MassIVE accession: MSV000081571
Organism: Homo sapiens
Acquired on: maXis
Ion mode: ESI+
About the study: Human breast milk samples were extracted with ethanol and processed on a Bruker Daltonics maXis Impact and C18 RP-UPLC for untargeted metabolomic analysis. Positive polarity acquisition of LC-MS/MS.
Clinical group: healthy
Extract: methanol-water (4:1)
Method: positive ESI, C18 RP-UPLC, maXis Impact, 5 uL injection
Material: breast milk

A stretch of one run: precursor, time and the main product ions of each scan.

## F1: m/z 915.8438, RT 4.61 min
Major [>25%]: 345.1764 226.1185
Minor [<25%]: 436.2544 346.1770 183.1501 211.1436 607.3193 198.1252 328.1505 780.4218

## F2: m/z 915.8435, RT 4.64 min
Major [>25%]: 345.1755 226.1189
Minor [<25%]: 436.2547 211.1425 183.1480 198.1237 227.1197 327.1646 115.0858 245.1281

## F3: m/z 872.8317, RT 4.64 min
Major [>25%]: 226.1196 345.1778 436.2569 198.1234
Minor [<25%]: 211.1447 136.0758 346.1817 183.1493 410.2372 780.4266

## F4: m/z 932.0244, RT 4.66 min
Major [>25%]: 226.1181 211.1442 183.1498 110.0725 932.0198 753.4384 217.1345 326.2067 444.2386 507.2190

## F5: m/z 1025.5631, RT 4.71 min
Major [>25%]: 345.1757 226.1191
Minor [<25%]: 436.2538 198.1246 211.1440 183.1510 346.1787 327.1672 437.2615 227.1206

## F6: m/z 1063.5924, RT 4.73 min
Major [>25%]: 226.1178 211.1442 183.1493 583.3013 473.2368 245.1322 410.2404
Minor [<25%]: 358.1990 453.2445 566.3308

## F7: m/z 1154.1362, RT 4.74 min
Major [>25%]: 410.2377 226.1183 211.1434 367.2339 268.1634 1072.0610 183.1490 438.2345 439.2527 169.0972

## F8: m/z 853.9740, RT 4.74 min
Major [>25%]: 507.2234 226.1177 211.1438 217.1333 183.1483 310.2095 328.1696 470.2824 245.1284 339.2002

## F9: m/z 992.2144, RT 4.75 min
Major [>25%]: 345.1759 226.1178 436.2551
Minor [<25%]: 346.1801 183.1488 211.1423 780.4216 198.1230 327.1668 328.1476

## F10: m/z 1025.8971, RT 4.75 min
Major [>25%]: 226.1176 345.1736 211.1442 436.2532 204.0875
Minor [<25%]: 470.2426 233.1232 136.0746 169.1294 198.1252

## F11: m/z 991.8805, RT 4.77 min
Major [>25%]: 345.1755 226.1179 436.2555
Minor [<25%]: 346.1767 183.1501 211.1442 198.1249 327.1646 780.4255 598.3016

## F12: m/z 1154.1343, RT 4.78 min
Major [>25%]: 367.2366 211.1444 410.2420 226.1183 183.1490 340.1609 268.1681 566.3240 282.1799 1071.5582

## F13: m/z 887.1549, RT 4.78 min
Major [>25%]: 187.1433 815.7739 211.1443 226.1183 815.4419 217.1338 816.1123 245.1264 183.1499 507.2233

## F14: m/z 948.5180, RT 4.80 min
Major [>25%]: 268.1292 286.1399 381.2114 948.5148 399.2222 226.1198 371.2290 326.2061 507.2213 185.0931

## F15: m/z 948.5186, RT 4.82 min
Major [>25%]: 268.1288 226.1190 211.1436 286.1407 185.0914 183.1473 507.2223 381.2105 399.2287 326.2028

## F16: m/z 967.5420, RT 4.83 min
Major [>25%]: 226.1178 345.1767 436.2579
Minor [<25%]: 183.1487 245.1291 198.1216 323.1688 227.1212 211.1439 226.1534

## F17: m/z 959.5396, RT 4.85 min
Major [>25%]: 226.1192 488.2544 211.1439 183.1500 278.1120 677.3978
Minor [<25%]: 453.2452 489.2572 578.2948 326.1683

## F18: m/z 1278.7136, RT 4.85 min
Major [>25%]: 268.1641 226.1210 410.2391 1016.5410 204.0878 183.1481 439.2556 480.3206 1236.2090 903.4642

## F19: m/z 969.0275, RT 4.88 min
Major [>25%]: 226.1172 183.1486 229.1187 211.1448 244.1650 584.3059 326.1723 268.1642 340.1883 198.1225

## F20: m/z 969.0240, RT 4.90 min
Major [>25%]: 226.1177 183.1487 211.1455 198.1249 323.1684 436.2544 229.1142 136.0752
Minor [<25%]: 227.1019 318.1417

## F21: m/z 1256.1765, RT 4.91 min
Major [>25%]: 226.1171 410.2416 366.1351 138.0543 480.3144 204.0867 566.3368 268.1634 453.2470 938.9850

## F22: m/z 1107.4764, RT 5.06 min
Major [>25%]: 226.1188 183.1485 211.1445 323.1726 198.1221
Minor [<25%]: 436.2539 340.1651 511.2881 324.2241 453.2449

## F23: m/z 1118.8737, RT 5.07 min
Major [>25%]: 226.1178 345.1753 436.2550 211.1442
Minor [<25%]: 183.1484 437.2592 198.1221 780.4265 339.1987 245.1301

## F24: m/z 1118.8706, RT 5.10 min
Major [>25%]: 226.1178 345.1754 183.1513 436.2501 211.1434
Minor [<25%]: 245.1301 566.3235 115.0891 318.1437 453.2462

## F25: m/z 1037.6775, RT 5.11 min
Major [>25%]: 226.1173 183.1499 211.1450 323.1690 436.2565
Minor [<25%]: 198.1221 227.1015 268.1650 245.1295 217.1339

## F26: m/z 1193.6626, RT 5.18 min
Major [>25%]: 226.1168 436.2592 183.1489 211.1417 399.2271 198.1233 458.2563 453.2435 511.2849 381.2171

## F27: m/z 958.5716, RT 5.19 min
Major [>25%]: 226.1186 183.1470 211.1435
Minor [<25%]: 436.2518 227.1197 169.1324 340.1609 318.1488 624.3713 198.1240

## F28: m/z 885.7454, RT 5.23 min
Major [>25%]: 226.1177 183.1494 323.1691 120.0803 217.1331 211.1428 227.1185
Minor [<25%]: 115.0874 507.2260 268.1645

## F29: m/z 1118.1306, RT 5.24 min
Major [>25%]: 226.1189 183.1484 198.1218 211.1421 436.2582 360.1974 340.1641
Minor [<25%]: 268.1665 86.0983 227.1040

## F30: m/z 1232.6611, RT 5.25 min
Major [>25%]: 226.1179 437.2530
Minor [<25%]: 453.2485 183.1501 274.0934 436.2518 470.2448 388.1638 566.3286 268.1689

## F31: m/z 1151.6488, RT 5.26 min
Major [>25%]: 226.1172 211.1434 268.1657 360.1968 323.1721 198.1250 507.2197 183.1507 436.2499 354.1777

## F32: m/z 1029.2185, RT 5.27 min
Major [>25%]: 226.1194 211.1426 183.1497 323.1725 340.1636 198.1228
Minor [<25%]: 624.3715 197.1253 268.1635 453.2426

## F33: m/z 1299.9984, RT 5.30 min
Major [>25%]: 226.1178 436.2622 211.1415 282.1849 480.3185 323.1720 367.2296
Minor [<25%]: 566.3290 453.2455 226.1537

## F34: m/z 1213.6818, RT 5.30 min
Major [>25%]: 226.1186 211.1430 183.1492 436.2529 323.1713 437.2600 410.2449 268.1649 480.3187 169.1330

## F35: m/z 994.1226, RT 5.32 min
Major [>25%]: 226.1179 211.1448 183.1486 198.1215
Minor [<25%]: 436.2577 511.2889 367.2336 282.1815 181.0968 410.2373

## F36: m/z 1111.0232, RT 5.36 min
Major [>25%]: 226.1190 183.1494 211.1455 268.1687 197.1263 340.1623 453.2453 110.0701 566.3357
Minor [<25%]: 578.2979

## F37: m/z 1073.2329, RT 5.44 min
Major [>25%]: 226.1184 453.2410 211.1429 183.1491 354.1753 268.1635 436.2575 198.1250 323.1740
Minor [<25%]: 282.1811

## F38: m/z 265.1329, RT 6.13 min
Major [>25%]: 265.1328 247.1215
Minor [<25%]: 211.0977 248.1273 230.1137 229.1096 162.0280 148.0560 256.9897 167.0192

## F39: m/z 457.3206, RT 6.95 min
Major [>25%]: 275.1519 293.1630
Minor [<25%]: 257.1424 276.1563 239.1312 294.1666 311.1731 277.1845 258.1456 240.1365

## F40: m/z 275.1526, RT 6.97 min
Major [>25%]: 275.1526
Minor [<25%]: 257.1419 239.1306 258.1469 240.1359 257.1939 163.0423 229.0759 233.0991 175.0577

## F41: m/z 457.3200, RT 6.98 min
Major [>25%]: 275.1519 293.1632
Minor [<25%]: 257.1410 239.1319 276.1545 294.1658 277.1817 311.1720 240.1366

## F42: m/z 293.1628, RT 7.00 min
Major [>25%]: 275.1515 293.1637
Minor [<25%]: 257.1452 239.1271 276.1561 221.1158 105.0743 277.1547 231.0928 217.0121

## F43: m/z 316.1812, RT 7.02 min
Major [>25%]: 275.1501 293.1635
Minor [<25%]: 257.1421 105.0343 239.1283 276.1569 149.0582 271.0985 294.1638 240.1341

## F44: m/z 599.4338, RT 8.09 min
Major [>25%]: 337.2042
Minor [<25%]: 355.2180 338.2092 319.1932 320.2025 356.2169 321.2210 339.2109 337.1582

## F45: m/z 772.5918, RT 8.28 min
Major [>25%]: 184.0741
Minor [<25%]: 631.5674 185.0728 629.5453 633.5771 627.5297 632.5698 357.1982 93.0768 630.5601

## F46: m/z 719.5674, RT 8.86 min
Major [>25%]: 184.0737 577.5195
Minor [<25%]: 578.5239 185.0804 239.2342 125.0011 575.5071 339.2966 282.2722 579.5375

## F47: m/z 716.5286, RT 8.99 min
Major [>25%]: 184.0742 575.5044 577.5186 576.5082
Minor [<25%]: 578.5156 339.2898 109.1079 149.1314 95.0841 337.2727

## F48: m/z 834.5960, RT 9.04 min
Major [>25%]: 184.0737 264.2695 492.4782 651.5330 236.2367 282.2780
Minor [<25%]: 653.5499 652.5325 265.2759 493.4764

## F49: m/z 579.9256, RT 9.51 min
Major [>25%]: 438.8770 231.1986 559.3743 187.1616 273.1700 173.1596 301.1476 254.2901 165.1385 245.2339

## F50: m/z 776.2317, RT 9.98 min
Major [>25%]: 355.0695 299.0623 359.0262 356.0716 223.0636 371.1035
Minor [<25%]: 429.0869 285.0084 357.0669 430.0923

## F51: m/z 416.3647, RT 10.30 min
Major [>25%]: 151.0753 416.3656
Minor [<25%]: 191.1058 150.0680 152.0797 122.0727 173.0951 123.0815 192.1134 163.0865

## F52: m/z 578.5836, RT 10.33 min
Major [>25%]: 266.2849 312.3244 267.2866
Minor [<25%]: 560.5707 313.3262 284.2936 561.5817 325.3001 175.0986 97.1020

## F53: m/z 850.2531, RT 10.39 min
Major [>25%]: 355.0699 356.0684
Minor [<25%]: 299.0659 223.0659 371.0979 285.0141 359.0311 341.0204 360.0344 167.0522

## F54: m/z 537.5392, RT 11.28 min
Major [>25%]: 282.2804 299.3068
Minor [<25%]: 283.2841 281.2940 231.0210 300.3090 537.5427
